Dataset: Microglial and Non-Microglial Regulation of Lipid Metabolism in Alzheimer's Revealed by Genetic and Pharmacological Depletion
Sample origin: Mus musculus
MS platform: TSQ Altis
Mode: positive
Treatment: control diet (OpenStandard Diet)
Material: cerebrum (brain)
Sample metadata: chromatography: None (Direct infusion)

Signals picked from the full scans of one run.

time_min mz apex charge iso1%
0.07 668.2 1.3e5 - -
0.07 770.6 4.1e4 - -
0.10 600.7 1.5e5 - -
0.10 691.8 8.9e4 - -
0.10 552.5 7.5e4 - -
0.10 792.7 5.9e4 - -
0.10 767.6 4.0e4 - -
0.11 576.2 1.9e6 - -
0.11 726.6 5.3e4 - -
0.11 778.0 3.7e4 - -
0.12 499.9 2.0e5 - -
0.14 664.6 6.3e4 - -
0.14 768.5 5.5e4 - -
0.15 604.2 2.2e5 - -
0.15 647.7 1.1e5 - -
0.16 779.6 2.8e4 - -
0.17 560.1 1.2e5 - -
0.17 593.8 7.1e4 - -
0.17 769.7 3.9e4 - -
0.19 489.9 3.3e4 - -
0.20 670.7 1.5e5 - -
0.20 532.5 1.3e5 - -
0.21 616.0 2.6e5 - -
0.22 511.3 1.2e5 - -
0.23 616.6 2.1e5 - -
0.23 658.4 7.7e4 - -
0.23 740.8 5.8e4 - -
0.23 798.9 5.0e4 - -
0.23 801.5 4.2e4 - -
